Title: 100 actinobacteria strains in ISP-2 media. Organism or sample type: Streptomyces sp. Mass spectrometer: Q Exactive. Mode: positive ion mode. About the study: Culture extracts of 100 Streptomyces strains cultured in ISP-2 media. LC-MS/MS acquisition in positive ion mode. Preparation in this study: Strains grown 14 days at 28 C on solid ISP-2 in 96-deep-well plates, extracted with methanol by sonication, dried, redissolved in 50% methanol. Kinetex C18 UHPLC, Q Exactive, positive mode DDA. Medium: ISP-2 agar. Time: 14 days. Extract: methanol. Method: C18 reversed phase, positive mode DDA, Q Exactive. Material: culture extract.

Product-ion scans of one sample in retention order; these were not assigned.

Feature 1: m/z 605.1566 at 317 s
W [≤ 5 %]: 123.0416 137.0572 197.0785 347.0571 544.1297 545.1333. M [5–30 %]: 330.0415 349.0560 372.0717 493.1175 494.1208. S [> 30 %]: 348.0529 371.0689 605.1539.

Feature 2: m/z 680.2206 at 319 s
M [5–30 %]: 138.0549 168.0655 186.0761 200.9324 208.0580 276.1078 299.0931. S [> 30 %]: 298.0897.

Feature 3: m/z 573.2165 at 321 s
W [≤ 5 %]: 123.0803 137.0571 181.0833 237.1103 317.1051 335.1152 340.1212. M [5–30 %]: 123.0417 299.1083 334.1136 339.1188. S [> 30 %]: 298.1050 316.1029 573.2081.

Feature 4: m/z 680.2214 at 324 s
M [5–30 %]: 138.0549 168.0655 186.0760 200.9323 208.0579 276.1077 299.0929. S [> 30 %]: 298.0897.

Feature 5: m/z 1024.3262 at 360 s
M [5–30 %]: 272.1240 329.1485 456.2088 669.2725 846.3831. S [> 30 %]: 358.1720 390.1982 429.2093 484.2034 501.2301 518.2566 555.2409 572.2676 661.3151.

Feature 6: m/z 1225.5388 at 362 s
M [5–30 %]: 128.0705 272.1241 341.1453 483.2198 669.2728 686.2982 775.3468. S [> 30 %]: 319.1613 329.1472 358.1721 447.2198 484.2037 501.2304 590.2781.

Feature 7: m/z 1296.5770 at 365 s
M [5–30 %]: 272.1240 686.2990 846.3833. S [> 30 %]: 329.1483 358.1721 390.1982 429.2092 484.2035 501.2303 518.2567 555.2408 572.2676 661.3152 669.2725.

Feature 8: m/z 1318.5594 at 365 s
M [5–30 %]: 683.2969 869.3658. S [> 30 %]: 868.3655.

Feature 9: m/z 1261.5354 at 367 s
M [5–30 %]: 626.2751 812.3456. S [> 30 %]: 811.3442.

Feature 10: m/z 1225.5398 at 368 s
M [5–30 %]: 128.0704 272.1237 483.2194 591.2789 669.2731 686.3002 775.3458. S [> 30 %]: 319.1614 329.1469 358.1722 447.2197 484.2036 501.2303 590.2778.

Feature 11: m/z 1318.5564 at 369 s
M [5–30 %]: 683.2974 869.3668. S [> 30 %]: 868.3653.

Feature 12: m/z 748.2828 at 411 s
M [5–30 %]: 138.0549 168.0656 186.0761 200.9323 208.0580 276.1078 299.0930. S [> 30 %]: 298.0897.

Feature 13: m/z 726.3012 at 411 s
W [≤ 5 %]: 139.0583 164.0084 169.0689 187.0794 563.5038 585.4858. M [5–30 %]: 126.0549 144.0655 277.1110. S [> 30 %]: 138.0549 168.0656 186.0760 276.1078.

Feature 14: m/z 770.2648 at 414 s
W [≤ 5 %]: 123.0805 124.9374 138.0550 168.0656 204.9038 400.0374. M [5–30 %]: 186.0760 208.0579 276.1078 299.0933. S [> 30 %]: 222.9144 298.0897.

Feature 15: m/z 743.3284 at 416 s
W [≤ 5 %]: 126.0549 187.0794. M [5–30 %]: 144.0655 277.1112. S [> 30 %]: 138.0549 168.0655 186.0760 276.1077.

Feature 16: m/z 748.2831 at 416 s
M [5–30 %]: 138.0549 168.0655 186.0760 200.9324 208.0580 276.1078 299.0930. S [> 30 %]: 298.0896.

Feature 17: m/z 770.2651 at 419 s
W [≤ 5 %]: 123.0803 124.9373 138.0548 168.0656 204.9038 263.9411 400.0378. M [5–30 %]: 186.0760 208.0579 276.1077 299.0930. S [> 30 %]: 222.9144 298.0897.

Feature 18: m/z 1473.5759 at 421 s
W [≤ 5 %]: 208.0579 299.0933 476.0323. M [5–30 %]: 138.0549 168.0655 186.0760 200.9323. S [> 30 %]: 276.1077 298.0896.

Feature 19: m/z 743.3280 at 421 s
W [≤ 5 %]: 126.0549 187.0794. M [5–30 %]: 144.0654 277.1112. S [> 30 %]: 138.0549 168.0655 186.0760 276.1077.

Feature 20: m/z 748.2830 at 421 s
M [5–30 %]: 138.0549 168.0655 186.0760 200.9323 208.0579 276.1077 299.0930. S [> 30 %]: 298.0896.

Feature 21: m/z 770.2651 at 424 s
W [≤ 5 %]: 123.0804 124.9374 168.0655 204.9039 263.9411. M [5–30 %]: 138.0548 186.0760 208.0580 276.1078 299.0934 400.0384. S [> 30 %]: 222.9144 298.0896.

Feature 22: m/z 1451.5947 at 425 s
W [≤ 5 %]: 126.0549 144.0655 298.0899. M [5–30 %]: 168.0655. S [> 30 %]: 138.0549 186.0760 276.1077.

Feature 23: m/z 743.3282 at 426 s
W [≤ 5 %]: 126.0549 187.0794. M [5–30 %]: 144.0655 277.1112. S [> 30 %]: 138.0549 168.0655 186.0760 276.1078.

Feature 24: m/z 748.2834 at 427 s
M [5–30 %]: 138.0549 168.0655 186.0760 200.9323 208.0579 276.1077 299.0930. S [> 30 %]: 298.0896.

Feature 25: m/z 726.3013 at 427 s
W [≤ 5 %]: 139.0582 164.0084 169.0688 187.0795. M [5–30 %]: 126.0549 144.0655 277.1112. S [> 30 %]: 138.0549 168.0655 186.0761 276.1078.

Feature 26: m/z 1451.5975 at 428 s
W [≤ 5 %]: 126.0548 144.0656 277.1115 298.0896. M [5–30 %]: 168.0656. S [> 30 %]: 138.0550 186.0761 276.1078.

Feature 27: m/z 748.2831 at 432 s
M [5–30 %]: 138.0549 168.0655 186.0760 200.9323 208.0580 276.1078 299.0930. S [> 30 %]: 298.0896.

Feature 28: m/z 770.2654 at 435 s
W [≤ 5 %]: 113.0597 123.0803 124.9374 138.0549 168.0655 204.9038 226.0685. M [5–30 %]: 186.0760 208.0579 276.1079 299.0927 400.0378. S [> 30 %]: 222.9143 298.0896.

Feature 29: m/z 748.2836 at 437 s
M [5–30 %]: 138.0549 168.0655 186.0761 200.9324 208.0580 276.1078 299.0930. S [> 30 %]: 298.0897.

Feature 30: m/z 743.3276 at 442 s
W [≤ 5 %]: 126.0549 187.0795. M [5–30 %]: 144.0655 277.1112. S [> 30 %]: 138.0549 168.0655 186.0760 276.1078.

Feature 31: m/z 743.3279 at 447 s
W [≤ 5 %]: 187.0793. M [5–30 %]: 126.0549 144.0654 277.1111. S [> 30 %]: 138.0549 168.0655 186.0760 276.1077.

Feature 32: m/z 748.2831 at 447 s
M [5–30 %]: 138.0549 168.0655 186.0760 200.9324 208.0580 276.1077 299.0931 607.5290. S [> 30 %]: 298.0896.

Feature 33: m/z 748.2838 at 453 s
M [5–30 %]: 138.0549 168.0655 186.0761 200.9324 208.0580 276.1078 299.0932 607.5290. S [> 30 %]: 298.0897.

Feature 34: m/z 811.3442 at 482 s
W [≤ 5 %]: 401.0676 455.0777 474.0914 666.2710 748.4856. M [5–30 %]: 400.0540 427.0468 427.0828 446.0598 473.0884 551.5040. S [> 30 %]: 399.0514 445.0569 811.3451.

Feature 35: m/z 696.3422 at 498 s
W [≤ 5 %]: 123.0415 123.0803 393.0860 469.1180 526.1843. M [5–30 %]: 525.1799 582.2459 637.3057 638.3075. S [> 30 %]: 581.2428.

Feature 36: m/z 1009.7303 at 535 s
W [≤ 5 %]: 574.4161. M [5–30 %]: 573.4125 592.4268. S [> 30 %]: 591.4232.

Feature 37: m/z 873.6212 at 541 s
W [≤ 5 %]: 315.1562 455.3456 482.3254 496.3401. M [5–30 %]: 442.3012 456.3166. S [> 30 %]: 441.2976 455.3132.

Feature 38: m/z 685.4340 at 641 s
W [≤ 5 %]: 144.1495 177.0887 181.0833 193.0840 195.0991 307.8251 380.4112 387.1037 594.4104. M [5–30 %]: 123.0416 137.0574 197.0782 209.0783. S [> 30 %]: 685.4295.

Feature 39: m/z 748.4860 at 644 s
W [≤ 5 %]: 185.9902 226.9513 265.2524 313.2115 339.2892 427.2218 492.2454 705.4439. M [5–30 %]: 167.9797 415.2219 480.2459 607.5292 608.5330. S [> 30 %]: 748.4862.
